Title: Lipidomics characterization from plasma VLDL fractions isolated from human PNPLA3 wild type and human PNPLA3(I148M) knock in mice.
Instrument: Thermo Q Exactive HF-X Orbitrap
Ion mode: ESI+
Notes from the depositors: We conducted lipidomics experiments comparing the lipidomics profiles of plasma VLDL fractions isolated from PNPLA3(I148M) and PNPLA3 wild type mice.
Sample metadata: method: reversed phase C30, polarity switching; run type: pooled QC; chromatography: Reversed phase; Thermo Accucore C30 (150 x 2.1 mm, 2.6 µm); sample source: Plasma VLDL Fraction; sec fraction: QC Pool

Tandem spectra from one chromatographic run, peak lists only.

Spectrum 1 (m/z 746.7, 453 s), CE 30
(62.3, 38)
(62.8, 36)
(62.9, 30)
(62.9, 34)
(65.5, 31)
(68.0, 34)
(68.1, 33)
(73.7, 35)
(84.5, 33)
(93.1, 32)
(100.0, 29)
(102.1, 39)
(102.3, 33)
(110.3, 32)
(110.8, 31)
(122.5, 35)
(176.5, 38)
(196.3, 32)
(222.8, 70)
(222.8, 100)
(265.3, 39)
(301.5, 60)
(310.1, 36)
(322.8, 31)
(388.0, 36)
(415.3, 33)
(468.5, 39)
(635.7, 36)

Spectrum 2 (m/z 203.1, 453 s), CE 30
(53.1, 75)
(57.2, 85)
(58.9, 85)
(65.4, 90)
(68.0, 100)
(77.1, 84)
(77.2, 90)
(77.2, 91)
(77.4, 98)
(80.7, 80)
(86.1, 89)
(92.0, 82)
(102.6, 96)
(128.7, 90)
(141.5, 83)
(151.6, 78)
(176.5, 82)
(184.0, 87)

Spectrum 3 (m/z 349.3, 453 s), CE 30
(54.3, 34)
(57.3, 37)
(58.7, 34)
(63.3, 35)
(65.9, 38)
(66.0, 37)
(68.7, 36)
(84.1, 35)
(84.1, 50)
(85.1, 45)
(100.2, 33)
(102.1, 40)
(131.6, 36)
(137.6, 34)
(161.5, 40)
(209.3, 35)
(222.6, 100)
(222.6, 82)
(225.1, 41)
(280.5, 32)
(291.2, 38)
(300.9, 39)
(301.5, 46)
(329.8, 40)

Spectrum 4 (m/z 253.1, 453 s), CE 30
(53.3, 19)
(55.2, 20)
(56.1, 19)
(56.4, 21)
(58.1, 20)
(59.4, 18)
(62.4, 22)
(62.9, 35)
(63.0, 21)
(65.3, 22)
(65.4, 26)
(65.4, 19)
(70.9, 24)
(70.9, 22)
(71.0, 23)
(71.0, 20)
(74.8, 21)
(98.7, 24)
(114.5, 23)
(118.5, 19)
(180.4, 21)
(208.0, 24)
(215.1, 21)
(222.4, 100)

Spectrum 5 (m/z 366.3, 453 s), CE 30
(62.8, 44)
(62.8, 46)
(63.0, 41)
(65.3, 38)
(68.1, 37)
(68.1, 49)
(68.2, 36)
(70.9, 38)
(73.4, 34)
(77.2, 37)
(98.3, 32)
(101.2, 35)
(101.7, 36)
(107.7, 39)
(112.6, 33)
(141.7, 34)
(147.9, 40)
(150.1, 38)
(159.5, 36)
(222.0, 100)
(222.0, 77)
(301.5, 61)
(313.5, 35)

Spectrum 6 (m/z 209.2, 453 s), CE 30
(50.7, 78)
(51.5, 86)
(53.5, 78)
(59.3, 82)
(60.9, 86)
(63.4, 100)
(63.4, 91)
(65.9, 79)
(65.9, 86)
(65.9, 92)
(66.0, 79)
(66.6, 86)
(71.3, 85)
(77.1, 81)
(77.9, 84)
(96.7, 82)
(100.9, 81)
(111.4, 89)
(130.0, 91)
(131.6, 83)
(141.5, 78)
(162.8, 74)
(165.0, 85)

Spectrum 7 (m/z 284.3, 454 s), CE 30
(60.4, 77)
(61.5, 82)
(62.8, 79)
(62.9, 80)
(65.4, 81)
(65.8, 71)
(68.0, 100)
(69.6, 92)
(84.4, 94)
(102.1, 80)
(134.5, 79)
(149.5, 72)
(163.9, 88)
(164.6, 75)
(232.9, 75)
(239.6, 83)
(252.9, 74)
(256.0, 83)
(261.2, 80)

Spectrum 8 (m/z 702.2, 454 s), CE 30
(53.9, 43)
(57.4, 40)
(57.8, 38)
(60.2, 46)
(62.7, 52)
(65.3, 48)
(65.3, 46)
(65.3, 47)
(73.8, 62)
(76.8, 49)
(84.1, 46)
(102.1, 66)
(105.9, 44)
(145.4, 48)
(171.5, 41)
(207.6, 55)
(224.7, 48)
(284.0, 46)
(301.5, 78)
(301.5, 100)
(324.1, 45)

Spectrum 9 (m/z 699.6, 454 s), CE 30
(62.9, 20)
(63.1, 22)
(65.4, 19)
(68.2, 21)
(74.1, 19)
(115.3, 19)
(119.3, 18)
(121.7, 18)
(124.0, 20)
(178.4, 18)
(189.7, 19)
(214.7, 19)
(221.0, 100)
(221.1, 39)
(250.9, 20)
(301.5, 29)

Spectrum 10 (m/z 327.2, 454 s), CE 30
(50.2, 25)
(53.2, 28)
(54.2, 27)
(57.1, 32)
(60.2, 31)
(61.0, 29)
(63.3, 36)
(64.7, 28)
(64.8, 27)
(65.9, 30)
(65.9, 33)
(77.9, 30)
(93.6, 31)
(96.3, 31)
(131.8, 33)
(168.2, 33)
(178.9, 36)
(196.8, 34)
(203.5, 33)
(222.9, 36)
(222.9, 100)
(223.6, 29)
(226.8, 31)
(301.5, 40)

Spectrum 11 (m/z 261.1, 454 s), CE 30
(51.3, 42)
(52.7, 45)
(53.1, 49)
(60.5, 44)
(63.2, 46)
(65.4, 52)
(65.6, 37)
(68.2, 49)
(74.1, 45)
(82.5, 50)
(88.3, 52)
(102.1, 50)
(102.2, 48)
(225.7, 100)

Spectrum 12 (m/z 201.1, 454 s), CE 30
(51.9, 85)
(55.0, 72)
(57.9, 82)
(63.0, 78)
(67.3, 77)
(68.1, 88)
(71.0, 85)
(74.1, 76)
(77.2, 83)
(79.2, 80)
(79.8, 94)
(80.9, 75)
(96.8, 97)
(102.7, 85)
(107.5, 92)
(118.5, 92)
(133.9, 98)
(136.5, 76)
(151.0, 100)

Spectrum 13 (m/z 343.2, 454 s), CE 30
(52.8, 23)
(56.7, 25)
(66.0, 33)
(71.5, 30)
(77.8, 27)
(77.9, 31)
(222.7, 100)
(269.2, 26)
(301.5, 34)

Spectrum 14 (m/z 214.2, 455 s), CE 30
(52.4, 66)
(60.5, 60)
(62.8, 71)
(62.9, 69)
(62.9, 78)
(68.1, 65)
(68.2, 65)
(84.5, 71)
(86.0, 67)
(86.8, 62)
(92.7, 65)
(102.1, 100)
(123.9, 72)
(160.2, 76)
(194.0, 71)

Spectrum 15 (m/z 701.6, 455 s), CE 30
(53.1, 47)
(65.4, 63)
(65.5, 46)
(68.1, 53)
(68.2, 50)
(71.0, 60)
(77.2, 51)
(77.3, 48)
(77.4, 51)
(83.4, 51)
(83.7, 46)
(85.0, 49)
(91.5, 45)
(93.5, 59)
(97.5, 50)
(134.1, 52)
(170.3, 48)
(211.5, 51)
(225.6, 100)
(274.5, 48)
(557.0, 64)

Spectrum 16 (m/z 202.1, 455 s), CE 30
(63.1, 100)
(63.1, 79)
(65.6, 73)
(65.6, 66)
(65.7, 74)
(65.7, 65)
(68.3, 72)
(68.3, 82)
(68.4, 84)
(71.2, 81)
(74.3, 68)
(77.5, 78)
(78.3, 70)
(84.8, 84)
(103.5, 68)
(144.4, 65)
(200.1, 77)

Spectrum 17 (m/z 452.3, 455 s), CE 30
(50.8, 55)
(60.8, 52)
(62.9, 52)
(65.4, 70)
(65.4, 51)
(67.2, 57)
(68.0, 54)
(68.0, 61)
(68.1, 60)
(68.1, 61)
(69.7, 59)
(77.3, 53)
(85.7, 52)
(88.4, 52)
(95.3, 55)
(135.6, 58)
(137.0, 53)
(157.0, 49)
(171.4, 51)
(183.9, 52)
(187.0, 50)
(191.3, 53)
(224.2, 52)
(224.3, 100)
(235.7, 54)
(247.6, 60)
(288.1, 52)
(363.9, 60)

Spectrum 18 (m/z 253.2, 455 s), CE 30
(56.6, 54)
(59.5, 44)
(65.7, 48)
(65.8, 49)
(66.1, 46)
(78.1, 50)
(84.1, 55)
(97.7, 50)
(108.4, 47)
(109.1, 48)
(131.4, 62)
(206.6, 45)
(215.9, 54)
(221.7, 55)
(224.2, 58)
(224.2, 100)
(231.0, 49)
(242.0, 60)

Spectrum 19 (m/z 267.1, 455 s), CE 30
(51.0, 27)
(51.3, 27)
(56.0, 28)
(62.9, 38)
(63.2, 29)
(65.4, 34)
(65.4, 30)
(65.4, 33)
(68.0, 29)
(70.2, 29)
(70.9, 30)
(77.3, 31)
(80.7, 33)
(87.7, 28)
(92.6, 26)
(97.4, 34)
(104.3, 30)
(104.7, 33)
(108.5, 27)
(113.0, 27)
(153.8, 32)
(174.3, 30)
(179.8, 31)
(187.8, 33)
(199.8, 34)
(224.9, 100)
(263.2, 33)

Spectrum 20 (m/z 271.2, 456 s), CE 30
(51.0, 73)
(53.8, 71)
(62.8, 86)
(62.8, 81)
(62.8, 82)
(62.9, 67)
(65.2, 82)
(65.3, 81)
(65.3, 100)
(65.3, 75)
(70.9, 83)
(70.9, 81)
(82.9, 77)
(87.1, 76)
(88.2, 76)
(88.3, 93)
(90.5, 70)
(91.0, 79)
(102.0, 79)
(107.4, 76)
(129.1, 87)
(132.0, 78)
(140.6, 85)
(219.0, 83)
(225.7, 76)
(241.5, 94)
(250.8, 84)
(255.7, 74)

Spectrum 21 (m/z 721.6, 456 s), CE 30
(52.0, 43)
(52.6, 48)
(62.7, 51)
(73.8, 46)
(77.1, 48)
(93.3, 47)
(94.1, 45)
(97.9, 45)
(112.0, 53)
(115.8, 46)
(121.8, 58)
(124.1, 50)
(140.4, 43)
(197.8, 45)
(224.7, 51)
(224.9, 73)
(224.9, 100)

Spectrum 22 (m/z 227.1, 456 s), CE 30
(55.9, 40)
(63.5, 52)
(65.9, 44)
(68.6, 50)
(71.5, 56)
(82.3, 44)
(100.1, 45)
(101.7, 54)
(139.6, 50)
(142.6, 41)
(224.7, 48)
(224.9, 100)
(224.9, 65)
(225.1, 50)

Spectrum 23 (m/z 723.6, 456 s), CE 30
(50.4, 40)
(54.1, 39)
(59.8, 47)
(62.7, 45)
(62.8, 46)
(62.9, 45)
(63.6, 38)
(65.5, 44)
(65.5, 45)
(66.7, 37)
(74.1, 46)
(74.4, 40)
(78.4, 41)
(92.7, 41)
(99.9, 45)
(121.1, 47)
(131.2, 41)
(137.1, 39)
(141.1, 42)
(158.4, 42)
(159.4, 51)
(159.7, 44)
(224.8, 100)
(301.5, 53)

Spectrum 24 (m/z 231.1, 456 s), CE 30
(50.0, 34)
(50.4, 37)
(52.8, 32)
(60.5, 34)
(62.7, 37)
(64.1, 35)
(64.7, 36)
(65.4, 37)
(70.9, 41)
(71.7, 39)
(77.9, 40)
(80.8, 36)
(91.3, 35)
(100.2, 36)
(219.9, 41)
(225.4, 100)

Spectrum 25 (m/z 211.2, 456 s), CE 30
(51.8, 71)
(56.0, 90)
(56.8, 67)
(57.5, 62)
(59.1, 74)
(62.7, 70)
(63.2, 80)
(64.0, 72)
(65.1, 68)
(65.2, 76)
(67.7, 80)
(67.9, 91)
(68.0, 81)
(70.9, 80)
(89.8, 85)
(91.1, 80)
(97.0, 100)
(101.8, 77)
(140.6, 94)
(195.3, 77)

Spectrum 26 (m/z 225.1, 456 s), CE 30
(53.4, 19)
(56.8, 22)
(58.0, 20)
(63.0, 21)
(64.3, 20)
(70.9, 23)
(74.0, 21)
(74.0, 23)
(75.4, 25)
(80.8, 24)
(93.3, 22)
(94.4, 22)
(96.5, 25)
(102.3, 20)
(111.9, 20)
(119.5, 22)
(130.3, 22)
(131.0, 23)
(150.8, 29)
(165.8, 24)
(169.6, 27)
(211.1, 23)
(213.4, 23)
(218.9, 22)
(221.8, 40)
(221.8, 100)

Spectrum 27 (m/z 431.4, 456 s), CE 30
(57.8, 31)
(61.0, 33)
(61.1, 28)
(63.4, 30)
(67.3, 29)
(68.7, 29)
(71.5, 27)
(78.4, 29)
(93.5, 29)
(101.2, 31)
(104.3, 28)
(110.3, 27)
(114.1, 30)
(124.5, 25)
(128.2, 29)
(131.1, 29)
(141.1, 26)
(153.5, 32)
(168.4, 27)
(180.1, 28)
(196.0, 25)
(221.7, 100)
(221.8, 80)
(227.9, 31)
(242.0, 32)
(294.9, 32)
(301.5, 38)
(301.5, 36)

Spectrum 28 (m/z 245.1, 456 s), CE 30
(50.0, 22)
(58.0, 19)
(58.2, 20)
(62.9, 20)
(67.0, 23)
(77.5, 23)
(80.8, 21)
(102.1, 28)
(160.1, 23)
(222.6, 100)

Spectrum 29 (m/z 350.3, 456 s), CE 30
(51.4, 44)
(52.3, 51)
(58.0, 44)
(62.6, 47)
(62.8, 47)
(62.9, 51)
(63.8, 54)
(65.2, 43)
(65.3, 50)
(65.4, 41)
(77.0, 45)
(88.4, 49)
(127.5, 49)
(137.8, 47)
(155.8, 53)
(171.4, 49)
(185.5, 46)
(187.4, 63)
(208.0, 54)
(241.7, 49)
(301.5, 100)
(333.9, 51)
(342.9, 50)

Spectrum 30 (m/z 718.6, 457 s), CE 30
(50.1, 36)
(60.1, 44)
(62.7, 36)
(65.3, 39)
(68.0, 39)
(68.0, 42)
(71.9, 42)
(77.0, 39)
(88.0, 36)
(88.6, 47)
(92.2, 34)
(95.2, 37)
(107.2, 36)
(126.2, 34)
(132.2, 38)
(133.0, 35)
(179.8, 36)
(203.7, 48)
(220.8, 36)
(225.6, 100)
(230.1, 36)
(231.4, 35)
(253.2, 35)
(255.8, 41)
(283.2, 37)
(300.4, 46)
(453.8, 41)
(552.9, 41)

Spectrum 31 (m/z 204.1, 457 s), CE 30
(51.8, 75)
(53.3, 73)
(57.8, 72)
(62.7, 79)
(63.0, 82)
(65.4, 79)
(65.4, 82)
(68.0, 94)
(68.1, 93)
(68.1, 100)
(68.1, 92)
(68.2, 100)
(74.0, 99)
(77.3, 88)
(91.6, 82)
(96.9, 92)
(102.1, 83)
(165.1, 84)

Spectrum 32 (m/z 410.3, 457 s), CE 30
(50.9, 23)
(55.8, 21)
(58.7, 26)
(58.8, 21)
(63.4, 25)
(63.4, 22)
(66.6, 23)
(103.0, 22)
(105.8, 24)
(126.7, 22)
(128.0, 22)
(154.4, 22)
(161.8, 22)
(171.4, 21)
(174.6, 25)
(183.6, 23)
(202.3, 25)
(221.9, 100)
(237.1, 24)
(270.8, 24)
(301.5, 31)

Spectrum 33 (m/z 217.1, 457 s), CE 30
(61.7, 75)
(63.0, 86)
(63.8, 69)
(65.3, 78)
(67.8, 71)
(68.2, 78)
(84.2, 75)
(84.5, 70)
(84.6, 72)
(102.1, 78)
(102.7, 74)
(108.8, 98)
(117.3, 74)
(125.9, 75)
(126.0, 87)
(133.6, 78)
(138.9, 100)
(142.0, 70)
(144.8, 74)
(156.8, 76)
(168.3, 87)

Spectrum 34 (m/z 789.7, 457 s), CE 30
(55.3, 24)
(57.0, 23)
(62.3, 26)
(62.7, 26)
(62.8, 30)
(65.2, 23)
(68.0, 27)
(68.0, 30)
(70.8, 27)
(70.8, 28)
(73.9, 40)
(74.9, 28)
(223.1, 100)
(248.8, 31)
(323.7, 32)
(407.2, 25)
(458.8, 26)
(660.6, 30)
(683.2, 32)

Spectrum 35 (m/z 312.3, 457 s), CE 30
(51.6, 25)
(55.1, 23)
(56.2, 26)
(58.6, 24)
(61.0, 28)
(62.0, 28)
(65.9, 28)
(66.0, 25)
(66.1, 24)
(68.6, 24)
(68.6, 24)
(68.7, 25)
(68.7, 30)
(77.0, 24)
(77.8, 31)
(83.1, 25)
(93.0, 28)
(93.5, 28)
(106.1, 25)
(114.0, 27)
(137.3, 26)
(147.3, 29)
(150.3, 25)
(152.0, 31)
(184.6, 26)
(223.1, 100)
(298.1, 26)
(301.5, 33)

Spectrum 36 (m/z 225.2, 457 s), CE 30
(52.1, 36)
(54.9, 34)
(55.1, 34)
(62.9, 32)
(65.4, 34)
(71.0, 33)
(84.1, 35)
(93.0, 30)
(102.2, 38)
(126.9, 37)
(220.0, 34)
(222.8, 100)
(222.8, 74)

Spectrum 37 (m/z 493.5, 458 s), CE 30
(51.4, 16)
(57.4, 14)
(58.7, 18)
(65.6, 15)
(66.0, 16)
(68.4, 15)
(68.7, 15)
(68.7, 16)
(68.7, 16)
(80.5, 14)
(83.0, 16)
(89.3, 19)
(140.3, 15)
(195.7, 15)
(197.9, 19)
(221.3, 19)
(221.3, 100)
(285.1, 19)
(301.5, 28)
(326.1, 19)
(474.4, 16)
(491.1, 15)

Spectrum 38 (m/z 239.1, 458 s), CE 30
(61.7, 16)
(64.2, 15)
(65.5, 19)
(65.5, 16)
(70.9, 23)
(80.6, 16)
(84.5, 17)
(85.8, 21)
(116.3, 16)
(127.8, 16)
(129.6, 18)
(130.1, 17)
(154.6, 16)
(209.3, 20)
(218.6, 20)
(222.1, 100)
(229.9, 17)

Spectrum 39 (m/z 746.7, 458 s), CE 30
(52.8, 45)
(57.1, 44)
(62.6, 45)
(62.8, 44)
(65.3, 55)
(65.3, 42)
(65.4, 47)
(66.4, 43)
(68.0, 61)
(87.3, 45)
(97.0, 47)
(107.2, 56)
(136.4, 45)
(145.3, 50)
(150.2, 52)
(150.5, 45)
(153.7, 49)
(170.2, 48)
(171.9, 43)
(224.2, 100)
(224.3, 77)
(233.5, 55)
(248.1, 47)
(262.9, 52)
(274.5, 56)
(301.8, 53)

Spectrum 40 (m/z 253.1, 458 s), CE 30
(62.8, 22)
(63.3, 20)
(68.1, 25)
(70.9, 24)
(74.0, 23)
(77.2, 20)
(80.7, 22)
(88.5, 22)
(91.2, 20)
(105.6, 22)
(139.5, 21)
(150.9, 25)
(154.2, 25)
(167.7, 22)
(168.2, 23)
(222.8, 100)

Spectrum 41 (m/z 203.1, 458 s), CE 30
(56.2, 57)
(56.7, 59)
(62.8, 61)
(62.8, 60)
(65.3, 55)
(68.0, 76)
(68.1, 75)
(68.1, 100)
(74.0, 65)
(74.0, 70)
(77.2, 59)
(83.9, 70)
(88.2, 61)
(92.7, 66)
(102.1, 65)
(107.5, 58)
(128.7, 65)
(129.7, 65)
(136.5, 74)
(147.3, 61)
(189.1, 61)

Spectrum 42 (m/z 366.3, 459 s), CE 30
(51.1, 18)
(52.8, 21)
(57.3, 18)
(60.6, 21)
(65.5, 18)
(68.1, 19)
(74.0, 23)
(77.6, 18)
(83.7, 18)
(84.5, 20)
(119.3, 18)
(124.7, 19)
(167.7, 20)
(222.0, 100)
(259.3, 26)
(294.0, 23)
(301.5, 33)

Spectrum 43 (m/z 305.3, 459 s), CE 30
(60.4, 59)
(62.7, 65)
(62.7, 46)
(64.0, 57)
(65.3, 48)
(73.8, 58)
(75.7, 55)
(90.2, 56)
(92.3, 60)
(113.5, 53)
(204.9, 55)
(222.3, 52)
(225.4, 100)
(225.4, 97)
(233.9, 50)
(244.0, 56)
(274.2, 53)
(274.2, 53)

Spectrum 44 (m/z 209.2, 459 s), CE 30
(54.6, 69)
(56.6, 100)
(58.1, 68)
(58.7, 65)
(60.9, 73)
(63.6, 73)
(65.8, 90)
(68.7, 67)
(68.7, 70)
(71.6, 70)
(92.3, 72)
(106.8, 66)
(109.9, 68)
(116.5, 76)
(118.0, 73)
(125.2, 73)
(160.0, 68)

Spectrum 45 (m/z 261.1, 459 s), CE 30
(58.1, 78)
(62.2, 100)
(62.8, 96)
(62.9, 81)
(65.3, 92)
(65.5, 79)
(68.2, 82)
(70.8, 86)
(70.9, 85)
(70.9, 83)
(71.0, 94)
(73.8, 86)
(73.9, 96)
(74.0, 92)
(75.0, 82)
(75.3, 91)
(75.3, 80)
(81.7, 85)
(95.6, 98)
(111.4, 84)
(118.4, 80)
(170.2, 82)
(186.8, 79)

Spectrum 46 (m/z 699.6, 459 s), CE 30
(61.0, 21)
(62.7, 20)
(62.8, 22)
(65.3, 23)
(68.0, 21)
(68.2, 21)
(69.5, 22)
(70.9, 24)
(70.9, 21)
(71.0, 25)
(73.9, 27)
(77.2, 22)
(80.7, 30)
(81.0, 21)
(83.8, 22)
(86.3, 22)
(88.3, 20)
(92.2, 21)
(108.9, 22)
(120.8, 23)
(126.1, 24)
(149.5, 21)
(205.4, 22)
(222.9, 100)
(456.0, 23)
(483.6, 28)
(565.0, 24)
(566.7, 30)

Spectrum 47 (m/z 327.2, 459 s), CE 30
(51.8, 16)
(54.2, 15)
(67.9, 16)
(70.8, 21)
(70.9, 19)
(76.8, 17)
(80.7, 20)
(84.4, 18)
(84.5, 20)
(85.0, 16)
(110.4, 19)
(114.7, 15)
(123.0, 19)
(125.9, 17)
(189.0, 16)
(197.9, 17)
(221.8, 100)
(284.4, 18)
(301.5, 22)
(301.5, 24)
(312.9, 22)

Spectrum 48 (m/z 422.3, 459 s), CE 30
(51.2, 63)
(55.3, 74)
(60.3, 65)
(62.8, 77)
(63.7, 58)
(65.3, 69)
(65.3, 85)
(65.8, 59)
(67.9, 65)
(70.9, 65)
(75.9, 71)
(82.4, 55)
(91.6, 61)
(202.2, 59)
(276.5, 68)
(279.8, 72)
(296.7, 64)
(301.5, 100)
(301.5, 97)
(322.2, 65)
(372.5, 68)
(387.4, 68)

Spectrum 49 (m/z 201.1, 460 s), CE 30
(51.2, 65)
(52.2, 67)
(54.4, 67)
(58.8, 63)
(61.8, 72)
(62.8, 100)
(62.9, 78)
(64.8, 63)
(65.4, 67)
(68.0, 72)
(68.0, 71)
(97.1, 68)
(108.2, 75)
(121.2, 78)
(133.6, 87)
(137.3, 68)
(144.0, 69)
(157.5, 76)
(172.1, 82)

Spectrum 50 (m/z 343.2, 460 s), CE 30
(52.6, 28)
(63.4, 26)
(71.6, 27)
(74.5, 27)
(81.5, 29)
(90.9, 30)
(93.4, 33)
(112.7, 33)
(122.8, 25)
(139.8, 25)
(171.2, 27)
(179.9, 30)
(197.7, 30)
(210.5, 27)
(222.7, 100)
(222.7, 43)
(233.5, 28)
(244.3, 29)
(252.9, 26)
(266.2, 30)
(301.5, 49)
(335.8, 28)

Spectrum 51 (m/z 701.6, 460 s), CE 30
(55.8, 15)
(62.8, 17)
(65.2, 13)
(65.5, 15)
(68.2, 23)
(74.3, 16)
(74.9, 14)
(77.5, 14)
(102.1, 18)
(102.1, 14)
(122.1, 17)
(135.0, 14)
(150.5, 15)
(180.5, 15)
(221.4, 100)
(225.6, 16)
(232.3, 15)
(301.5, 19)
(376.5, 17)
(452.7, 15)
(474.5, 15)
(485.9, 16)
(486.2, 16)
(504.3, 15)
